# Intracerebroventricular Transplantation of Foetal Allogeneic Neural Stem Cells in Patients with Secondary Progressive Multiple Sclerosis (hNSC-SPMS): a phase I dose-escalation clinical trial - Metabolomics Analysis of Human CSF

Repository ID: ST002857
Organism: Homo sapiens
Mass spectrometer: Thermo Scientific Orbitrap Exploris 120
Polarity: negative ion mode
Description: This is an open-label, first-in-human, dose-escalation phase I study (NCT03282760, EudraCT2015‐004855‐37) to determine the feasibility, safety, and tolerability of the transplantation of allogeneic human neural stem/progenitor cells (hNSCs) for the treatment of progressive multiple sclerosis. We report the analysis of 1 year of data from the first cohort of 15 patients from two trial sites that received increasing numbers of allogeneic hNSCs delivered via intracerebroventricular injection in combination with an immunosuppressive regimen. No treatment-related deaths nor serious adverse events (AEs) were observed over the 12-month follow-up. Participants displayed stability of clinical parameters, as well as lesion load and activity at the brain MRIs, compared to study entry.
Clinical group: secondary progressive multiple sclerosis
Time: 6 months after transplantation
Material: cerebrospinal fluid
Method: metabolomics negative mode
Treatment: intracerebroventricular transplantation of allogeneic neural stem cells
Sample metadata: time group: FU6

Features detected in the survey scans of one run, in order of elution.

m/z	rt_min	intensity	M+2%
463.1131	2.07	1.2e5	-
729.1416	2.07	9.8e4	-
405.0895	2.07	9.1e4	-
155.8656	2.07	8.7e4	-
447.0640	2.07	8.3e4	-
103.9567	2.07	7.8e4	-
187.8395	2.07	7.2e4	-
251.0777	2.07	6.6e4	-
868.6074	2.07	1.1e6	17
831.5953	2.07	4.1e5	-
489.2778	2.07	3.3e5	-
289.0734	2.07	2.3e5	-
789.5483	2.07	2.1e5	-
737.5372	2.07	1.6e5	-
285.2072	2.07	1.3e5	-
276.1176	2.07	1.2e5	-
404.2921	2.07	1.1e5	-
276.1134	2.07	1.1e5	-
366.2682	2.07	1.1e5	-
865.5793	2.07	1.1e5	-
866.5912	2.07	1.0e5	-
281.0146	2.07	1.0e5	-
381.1226	2.07	1.0e5	-
820.5626	2.07	9.5e4	-
277.1109	2.07	8.7e4	-
845.5679	2.07	8.3e4	-
445.1384	2.07	6.9e4	-
671.1174	2.07	6.5e4	-
237.1496	2.08	1.1e6	-
229.1809	2.08	6.5e5	-
283.2643	2.08	6.4e5	-
305.0671	2.08	6.4e5	-
237.0440	2.08	5.6e5	-
123.9021	2.08	4.6e5	-
189.0921	2.08	4.1e5	-
417.3222	2.08	2.6e5	-
177.0921	2.08	2.3e5	-
256.2363	2.08	2.1e5	-
247.8429	2.08	1.6e5	-
716.1266	2.08	1.4e5	-
